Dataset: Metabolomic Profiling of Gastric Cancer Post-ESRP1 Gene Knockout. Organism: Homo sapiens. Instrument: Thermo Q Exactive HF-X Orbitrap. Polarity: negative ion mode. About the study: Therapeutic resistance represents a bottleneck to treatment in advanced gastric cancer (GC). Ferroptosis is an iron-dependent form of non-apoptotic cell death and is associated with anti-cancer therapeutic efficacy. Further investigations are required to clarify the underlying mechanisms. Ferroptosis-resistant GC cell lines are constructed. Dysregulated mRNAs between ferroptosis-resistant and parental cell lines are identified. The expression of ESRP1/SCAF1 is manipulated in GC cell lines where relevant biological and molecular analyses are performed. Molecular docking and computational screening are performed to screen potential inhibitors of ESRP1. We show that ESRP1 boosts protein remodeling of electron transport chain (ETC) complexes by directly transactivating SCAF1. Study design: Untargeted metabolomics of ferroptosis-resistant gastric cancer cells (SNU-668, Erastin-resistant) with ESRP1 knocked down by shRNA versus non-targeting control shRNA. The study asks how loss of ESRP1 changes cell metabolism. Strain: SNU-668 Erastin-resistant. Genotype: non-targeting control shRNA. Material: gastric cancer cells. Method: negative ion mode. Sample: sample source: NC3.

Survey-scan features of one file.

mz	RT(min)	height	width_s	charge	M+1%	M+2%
213.8887	0.74	1.8e6	11	-	-	-
347.0396	0.74	1.8e6	3	-	-	-
99.9247	0.74	1.3e6	11	-	-	-
224.9567	0.74	1.0e6	13	-	-	-
685.0668	0.74	9.2e5	5	-	-	-
164.9530	0.74	9.0e5	13	-	-	-
588.0743	0.74	6.6e5	3	-	-	-
117.9276	0.74	6.5e5	83	-	-	-
122.8931	0.74	5.5e5	9	-	-	-
135.0603	0.74	4.3e5	5	-	-	-
291.0570	0.74	4.1e5	7	-	-	-
460.0270	0.74	4.1e5	3	-	-	-
444.0321	0.74	4.1e5	2	-	-	-
761.0619	0.74	3.6e5	2	-	-	-
186.0448	0.75	2.7e6	11	1	10	34
243.9678	0.75	2.7e6	9	-	-	-
179.0553	0.75	2.1e6	8	-	-	-
384.0321	0.75	1.8e6	4	-	-	-
482.0090	0.75	9.4e5	3	-	-	-
231.9990	0.75	8.6e5	4	-	-	-
400.0055	0.75	5.8e5	4	-	-	-
90.9871	0.75	5.8e5	15	-	-	-
404.0530	0.75	5.7e5	6	-	-	-
441.9905	0.75	5.6e5	3	-	-	-
261.0726	0.75	4.3e5	4	-	-	-
315.9811	0.75	4.2e5	4	-	-	-
233.9961	0.75	3.7e5	3	-	-	-
231.9671	0.75	3.4e5	7	-	-	-
422.0061	0.75	3.2e5	6	-	-	-
330.0536	0.75	3.1e5	5	-	-	-
247.0308	0.75	2.8e5	9	-	-	-
344.0319	0.76	2.1e6	5	-	-	-
420.0088	0.76	1.3e6	4	-	-	-
426.0354	0.76	8.6e5	5	-	-	-
293.9993	0.76	7.1e5	3	-	-	-
253.9812	0.76	6.1e5	4	-	-	-
162.9561	0.77	2.7e6	14	-	-	-
272.0894	0.77	2.0e6	11	1	11	-
217.0115	0.77	1.4e6	9	-	-	-
206.9381	0.77	5.6e5	18	-	-	-
122.0237	0.77	4.6e5	23	-	-	-
463.9905	0.77	4.5e5	4	-	-	-
616.9816	0.77	4.1e5	11	-	-	-
188.9489	0.77	3.5e5	8	-	-	-
148.0428	0.77	3.0e6	9	-	-	-
386.0167	0.77	1.3e6	5	-	-	-
363.0348	0.77	9.8e5	8	1	39	-
225.0622	0.77	9.3e5	10	-	-	-
115.0198	0.77	4.8e5	10	-	-	-
459.9489	0.77	3.6e5	5	-	-	-
443.9745	0.77	3.3e5	4	-	-	-
305.0032	0.77	3.0e5	11	-	-	-
178.9196	0.77	3.0e5	15	-	-	-
288.0656	0.77	2.9e5	4	-	-	-
194.9726	0.77	2.9e5	4	-	-	-
448.0170	0.78	8.7e5	4	-	-	-
401.9903	0.78	7.8e5	4	-	-	-
388.0135	0.78	5.3e5	5	-	-	-
260.0570	0.78	2.9e5	3	-	-	-
172.9850	0.79	3.7e5	6	-	-	-
330.8008	0.79	3.2e5	16	-	-	-
576.0293	0.79	3.1e5	6	-	-	-
167.0202	0.80	4.9e5	7	-	-	-
620.0198	0.80	3.4e5	4	-	-	-
157.0109	0.81	2.5e6	15	-	-	-
720.0598	0.81	7.6e5	4	1	26	-
247.0447	0.81	5.4e5	8	-	-	-
96.9647	0.81	3.7e5	11	-	-	-
698.0777	0.81	3.7e5	8	-	-	-
290.0362	0.81	2.8e5	6	-	-	-
346.9912	0.82	3.5e5	21	-	-	-
132.0292	0.83	3.2e6	3	-	-	-
191.0190	0.83	1.9e6	9	-	-	-
662.1010	0.83	1.1e6	7	-	-	-
760.0774	0.83	4.3e5	7	-	-	-
541.0562	0.84	1.1e6	9	1	27	-
446.0598	0.84	3.7e5	12	-	-	-
782.0596	0.84	3.1e5	8	-	-	-
562.0348	0.84	3.0e5	8	-	-	-
137.0345	0.84	2.9e5	10	-	-	-
722.0577	0.84	2.9e5	4	-	-	-
172.0105	0.85	4.4e5	10	-	-	-
173.0924	0.85	3.6e5	9	-	-	-
302.1007	0.85	2.9e5	11	-	-	-
102.9557	0.85	3.1e6	6	-	-	-
89.0201	0.86	7.9e5	4	-	-	-
233.0078	0.86	5.3e5	8	-	-	-
328.9222	0.86	4.0e5	5	-	-	-
286.9250	0.87	1.9e6	9	-	-	-
187.9903	0.87	4.2e5	6	-	-	-
114.9330	0.87	3.9e5	8	-	-	-
164.0111	0.87	3.0e5	12	-	-	-
112.9846	0.88	3.6e6	6	-	-	-
92.0243	0.88	3.0e6	10	-	-	-
173.0042	0.88	2.3e6	10	-	-	-
136.0273	0.88	1.8e6	8	-	-	-
250.9481	0.88	1.4e6	8	-	-	-
185.9932	0.88	1.3e6	8	-	-	-
312.9485	0.88	8.2e5	9	-	-	-
302.8987	0.88	7.5e5	8	-	-	-
304.8959	0.88	6.3e5	11	-	-	-
268.9194	0.88	5.0e5	6	-	-	-
288.1199	0.88	4.3e5	8	-	-	-
348.9249	0.88	3.5e5	7	-	-	-
336.0423	0.88	3.0e5	3	-	-	-
192.9892	0.88	2.3e6	8	-	-	-
288.9221	0.88	1.9e6	10	-	-	-
252.9453	0.88	9.1e5	8	-	-	-
194.9863	0.88	8.4e5	6	-	-	-
203.0181	0.88	8.4e5	4	-	-	-
290.9193	0.88	6.9e5	10	-	-	-
160.0606	0.88	5.7e5	7	-	-	-
208.9633	0.88	5.1e5	5	-	-	-
247.9939	0.88	4.8e5	5	-	-	-
254.9899	0.88	4.7e5	6	-	-	-
130.0500	0.89	2.3e6	7	-	-	-
266.9223	0.89	5.9e5	7	-	-	-
314.9456	0.89	3.1e5	8	-	-	-
112.9848	0.92	3.8e6	1	-	-	-
130.0499	0.92	2.6e6	1	-	-	-
80.9738	0.94	3.9e6	2	-	-	-
333.0937	0.94	2.3e6	7	1	19	-
196.9593	0.95	4.1e5	9	-	-	-
286.7720	0.95	3.8e5	8	-	-	-
219.0131	0.95	3.3e5	6	-	-	-
172.9615	0.95	4.8e5	5	-	-	-
248.0538	0.96	7.7e5	11	-	-	-
188.0558	0.96	3.0e5	5	-	-	-
189.9881	0.97	3.4e5	21	-	-	-
210.9813	0.97	5.9e5	7	-	-	-
377.0332	0.97	4.1e5	4	-	-	-
282.7776	0.97	3.2e5	7	-	-	-
108.0192	0.98	1.2e6	8	-	-	-
249.0028	0.98	6.5e5	6	-	-	-
188.9992	0.98	4.2e5	7	-	-	-
210.8418	0.98	3.6e5	34	-	-	-
214.0214	0.98	2.9e5	5	-	-	-
152.0225	0.99	1.3e6	8	-	-	-
270.9848	0.99	6.4e5	6	-	-	-
73.0284	1.00	9.5e5	11	-	-	-
130.0500	1.00	3.7e6	6	-	-	-
174.9772	1.00	1.5e6	10	-	-	-
236.9778	1.00	7.7e5	10	-	-	-
132.0292	1.01	3.2e6	2	1	7	-
99.0077	1.01	5.7e5	11	-	-	-
228.8604	1.01	4.9e5	26	-	-	-
361.0885	1.01	4.8e5	6	-	-	-
132.9453	1.01	3.6e6	4	-	-	-
176.9742	1.01	5.2e5	11	-	-	-
110.0237	1.02	2.5e6	7	-	-	-
289.0676	1.02	2.2e6	10	1	15	-
306.0580	1.02	6.8e5	7	-	-	-
91.0193	1.02	5.5e5	6	-	-	-
90.9873	1.02	4.8e5	6	-	-	-
200.0558	1.02	4.8e5	7	-	-	-
301.0206	1.02	3.5e5	3	-	-	-
341.0387	1.02	3.0e6	4	-	-	-
152.0341	1.02	4.5e5	4	-	-	-
140.0344	1.02	4.2e5	6	-	-	-
132.0292	1.03	3.7e6	2	-	-	-
360.1409	1.03	3.3e5	4	-	-	-
135.8938	1.04	5.7e5	7	-	-	-
440.0214	1.04	5.2e5	4	-	-	-
400.0026	1.04	5.0e5	9	-	-	-
357.9836	1.04	2.9e5	10	-	-	-
302.0515	1.05	3.5e6	5	-	-	-
240.0510	1.05	1.6e6	5	1	10	-
358.0179	1.05	1.2e6	5	1	15	-
90.9862	1.05	6.2e5	24	-	-	-
297.9806	1.05	3.4e5	6	-	-	-
415.9765	1.05	3.3e5	6	-	-	-
477.9765	1.05	3.2e5	4	-	-	-
284.0410	1.05	3.2e5	4	-	-	-
132.0292	1.05	3.9e6	3	-	-	-
133.0132	1.05	2.5e6	6	-	-	-
238.0249	1.05	2.4e6	12	1	11	34
253.9990	1.05	1.2e6	8	1	12	39
300.0253	1.05	1.0e6	8	-	-	-
462.0030	1.05	5.5e5	5	-	-	-
336.8871	1.05	4.7e5	9	-	-	-
311.9577	1.05	4.4e5	7	-	-	-
315.9990	1.05	4.3e5	6	-	-	-
196.0609	1.05	3.1e5	6	-	-	-
136.8907	1.06	1.7e6	6	-	-	-
321.0491	1.06	9.3e5	4	-	-	-
246.1092	1.06	6.7e5	3	-	-	-
217.0825	1.06	6.0e5	4	-	-	-
216.0428	1.06	5.0e5	5	-	-	-
198.9172	1.06	4.7e5	9	-	-	-
205.8391	1.06	6.6e5	8	-	-	-
295.9836	1.06	4.7e5	8	-	-	-
273.9892	1.06	3.1e5	5	-	-	-
195.8102	1.07	2.0e6	7	-	-	-
314.9051	1.07	3.7e5	10	-	-	-
303.0831	1.07	2.0e6	5	1	10	-
155.8647	1.07	1.0e6	7	-	-	-
285.0726	1.07	7.6e5	4	-	-	-
199.0718	1.07	5.5e5	5	-	-	-
325.0650	1.07	4.9e5	6	-	-	-
352.8609	1.07	3.8e5	9	-	-	-
313.9547	1.07	3.4e5	10	-	-	-
201.8015	1.07	3.0e5	6	-	-	-
199.8044	1.08	1.3e6	7	-	-	-
154.9148	1.08	3.4e5	11	-	-	-
153.8677	1.09	1.6e6	7	-	-	-
207.8362	1.09	6.6e5	7	-	-	-
197.8073	1.10	2.8e6	7	-	-	-
157.8620	1.10	5.7e5	7	-	-	-
224.0097	1.10	4.0e5	12	-	-	-
168.8354	1.10	3.4e5	6	-	-	-
188.0089	1.10	3.4e5	9	-	-	-
190.8917	1.10	3.3e5	11	-	-	-
132.0292	1.10	2.8e6	4	-	-	-
164.8353	1.10	1.7e6	7	-	-	-
346.7746	1.10	3.9e5	18	-	-	-
122.8931	1.10	2.9e5	9	-	-	-
166.8598	1.11	3.7e5	15	-	-	-
134.8642	1.11	2.9e5	8	-	-	-
158.8458	1.11	4.1e5	6	-	-	-
132.9453	1.12	3.5e6	7	-	-	-
96.9210	1.12	2.0e6	11	-	-	-
168.8568	1.12	3.0e5	31	-	-	-
89.0387	1.13	9.3e5	2	-	-	-
170.8324	1.13	4.3e5	7	-	-	-
282.7776	1.13	3.5e5	16	-	-	-
270.7979	1.13	3.0e5	16	-	-	-
226.0068	1.13	3.1e5	13	-	-	-
89.0076	1.14	9.2e5	2	-	-	-
231.0982	1.14	4.6e5	11	-	-	-
234.0384	1.15	3.8e5	8	-	-	-
300.7486	1.15	3.1e5	14	-	-	-
344.7776	1.15	3.0e5	6	-	-	-
121.9430	1.15	2.8e5	16	-	-	-
268.8008	1.15	4.0e5	17	-	-	-
119.9459	1.15	8.9e5	17	-	-	-
89.0249	1.15	6.0e5	8	-	-	-
89.0392	1.16	9.7e5	2	-	-	-
91.0190	1.16	6.0e5	2	-	-	-
89.0203	1.16	3.3e5	4	-	-	-
108.9009	1.17	3.2e6	1	-	-	-
104.9528	1.17	1.8e6	6	-	-	-
89.0381	1.17	7.6e5	2	-	-	-
188.0452	1.17	5.7e5	7	-	-	-
91.0179	1.17	4.9e5	2	-	-	-
90.0266	1.18	2.0e6	6	-	-	-
120.9267	1.18	4.0e5	45	-	-	-
132.0292	1.19	2.0e6	5	-	-	-
198.0741	1.19	9.5e5	6	-	-	-
108.9009	1.20	2.9e6	1	-	-	-
148.9792	1.20	1.5e6	14	-	-	-
333.0937	1.20	1.1e6	7	-	-	-
104.9528	1.21	2.2e6	2	-	-	-
96.9210	1.21	1.7e6	1	-	-	-
242.1007	1.21	1.0e6	4	-	-	-
172.9850	1.22	3.1e5	10	-	-	-
164.9563	1.22	2.2e6	20	-	-	-
128.9585	1.22	1.3e6	13	-	-	-
157.0109	1.23	2.8e6	8	-	-	-
134.0462	1.23	3.0e5	20	-	-	-
201.0374	1.24	3.5e6	6	-	-	-
104.9528	1.24	2.1e6	2	-	-	-
174.0012	1.24	1.1e6	7	-	-	-
180.9302	1.24	4.0e5	14	-	-	-
180.9723	1.24	3.6e5	10	-	-	-
228.9025	1.24	2.9e5	8	-	-	-
171.9461	1.25	7.2e5	11	-	-	-
115.0197	1.25	3.1e5	8	-	-	-
118.9297	1.26	1.2e6	47	-	-	-
222.9154	1.26	3.8e5	13	-	-	-
218.0665	1.26	3.0e5	4	-	-	-
250.8425	1.26	2.9e5	13	-	-	-
132.0291	1.26	2.1e6	1	-	-	-
187.0412	1.26	1.2e6	5	-	-	-
170.9434	1.26	3.3e5	13	-	-	-
132.9453	1.28	2.1e6	3	-	-	-
199.0718	1.28	4.5e5	7	-	-	-
161.9931	1.28	3.9e5	11	-	-	-
243.9678	1.29	4.7e5	6	-	-	-
131.0452	1.29	1.8e6	10	-	-	-
108.9009	1.31	3.2e6	2	-	-	-
132.9453	1.32	2.8e6	5	-	-	-
132.0292	1.32	2.6e6	4	-	-	-
80.9738	1.32	3.9e6	9	-	-	-
134.8641	1.32	3.5e5	24	-	-	-
112.9846	1.34	3.5e6	2	-	-	-
133.0132	1.35	1.7e6	9	1	6	-
128.0343	1.35	1.5e6	13	-	-	-
404.0138	1.35	7.6e5	2	-	-	-
651.0964	1.35	6.3e5	2	-	-	-
384.9871	1.35	6.1e5	3	-	-	-
161.0447	1.35	6.0e5	5	-	-	-
318.0608	1.35	5.6e5	2	-	-	-
408.1521	1.35	5.0e5	2	-	-	-
135.8938	1.35	4.6e5	5	-	-	-
351.0346	1.35	4.1e5	2	-	-	-
444.9904	1.35	3.7e5	3	-	-	-
302.0658	1.35	3.6e5	3	-	-	-
316.1511	1.35	3.5e5	2	-	-	-
319.1077	1.35	3.4e5	2	-	-	-
278.1142	1.35	3.4e5	2	-	-	-
330.0688	1.35	3.0e5	3	-	-	-
548.1023	1.35	2.9e5	2	-	-	-
134.8937	1.35	3.3e6	5	-	-	-
132.0292	1.35	2.4e6	5	-	-	-
187.1081	1.35	2.2e6	2	1	10	-
282.0842	1.35	2.0e6	2	1	11	-
211.0008	1.35	1.9e6	2	-	-	-
387.0322	1.35	1.8e6	2	-	-	-
298.0695	1.35	1.7e6	2	-	-	-
335.0607	1.35	1.6e6	3	1	19	-
341.0057	1.35	1.3e6	3	1	18	43
359.1570	1.35	1.3e6	3	1	15	-
268.0703	1.35	1.0e6	3	-	-	-
136.8907	1.35	9.4e5	6	-	-	-
263.0706	1.35	8.8e5	2	-	-	-
382.9905	1.35	7.9e5	3	-	-	-
384.0322	1.35	7.1e5	3	-	-	-
201.0874	1.35	6.8e5	2	-	-	-
125.0346	1.35	6.6e5	3	-	-	-
535.1529	1.35	6.4e5	2	-	-	-
263.0438	1.35	6.3e5	2	-	-	-
628.0704	1.35	6.1e5	2	-	-	-
331.1621	1.35	6.0e5	2	-	-	-
288.1200	1.35	5.5e5	2	-	-	-
364.1180	1.35	5.4e5	2	-	-	-
302.1355	1.35	5.0e5	3	-	-	-
201.1238	1.35	5.0e5	2	-	-	-
373.1724	1.35	4.8e5	3	-	-	-
557.1354	1.35	4.8e5	2	-	-	-
274.1409	1.35	4.5e5	2	-	-	-
259.1297	1.35	4.2e5	2	-	-	-
403.0068	1.35	4.1e5	2	-	-	-
420.0091	1.35	4.1e5	2	-	-	-
237.0879	1.35	4.0e5	2	-	-	-
245.0599	1.35	3.9e5	2	-	-	-
160.0607	1.35	3.8e5	2	-	-	-
301.1515	1.35	3.7e5	2	-	-	-
571.1296	1.35	3.7e5	2	-	-	-
615.0940	1.35	3.6e5	2	-	-	-
349.1184	1.35	3.5e5	2	-	-	-
381.1396	1.35	3.5e5	2	-	-	-
667.0916	1.35	3.2e5	2	-	-	-
482.0089	1.35	3.1e5	2	-	-	-
361.0085	1.35	3.1e5	2	-	-	-
244.1299	1.35	3.1e5	2	-	-	-
393.0192	1.35	3.0e5	3	-	-	-
304.1512	1.35	2.9e5	2	-	-	-
466.0141	1.35	2.9e5	2	-	-	-
382.1249	1.35	2.9e5	1	-	-	-
332.1461	1.36	6.6e5	3	-	-	-
89.0084	1.36	6.1e5	4	-	-	-
398.9642	1.36	4.9e5	3	-	-	-
400.9613	1.37	4.0e5	2	-	-	-
80.9738	1.38	3.7e6	3	-	-	-
153.8677	1.38	1.1e6	8	-	-	-
131.0816	1.38	1.1e6	6	-	-	-
96.9722	1.38	2.9e5	6	-	-	-
251.0783	1.38	6.8e5	3	-	-	-
164.8353	1.38	1.5e6	23	-	-	-
112.9848	1.39	3.7e6	2	-	-	-
82.9708	1.39	1.7e6	30	-	-	-
89.0387	1.39	7.1e5	2	-	-	-
500.0219	1.39	2.8e5	4	-	-	-
462.0662	1.39	2.8e6	4	1	16	4
199.8044	1.39	2.0e6	9	-	-	-
484.0479	1.39	7.6e5	4	1	19	-
267.0804	1.39	3.8e5	3	-	-	-
158.8459	1.39	3.6e5	12	-	-	-
80.9738	1.39	3.8e6	1	-	-	-
195.8103	1.39	3.0e6	9	1	3	-
155.8647	1.39	6.5e5	9	-	-	-
230.5294	1.39	4.0e5	3	-	-	-
163.8393	1.39	2.9e5	22	-	-	-
132.0293	1.40	2.1e6	2	-	-	-
209.8333	1.40	4.5e5	16	-	-	-
201.8015	1.40	4.3e5	9	-	-	-
266.9931	1.41	3.1e5	2	-	-	-
257.0777	1.41	5.0e5	4	-	-	-
115.0390	1.41	4.4e5	8	-	-	-
131.0452	1.42	1.4e6	3	-	-	-
293.0545	1.42	1.3e6	5	1	13	37
80.9738	1.42	3.7e6	3	-	-	-
132.8669	1.43	5.3e5	20	-	-	-
128.8911	1.43	3.3e5	21	-	-	-
108.9009	1.44	2.9e6	6	-	-	-
96.9210	1.44	1.5e6	1	-	-	-
207.8362	1.44	1.2e6	21	-	-	-
96.9863	1.44	6.0e5	3	-	-	-
205.8392	1.45	1.2e6	16	-	-	-
131.0340	1.45	8.1e5	5	-	-	-
80.9738	1.46	3.2e6	4	-	-	-
145.0609	1.46	7.8e5	6	-	-	-
164.9563	1.47	1.8e6	27	-	-	-
130.8883	1.49	4.6e5	16	-	-	-
628.0550	1.49	4.4e5	33	-	-	-
110.9250	1.49	3.0e5	13	-	-	-
186.0449	1.49	2.9e5	14	-	-	-
201.0375	1.52	9.1e5	14	-	-	-
174.0013	1.52	4.8e5	12	-	-	-
132.0292	1.52	1.6e6	3	-	-	-
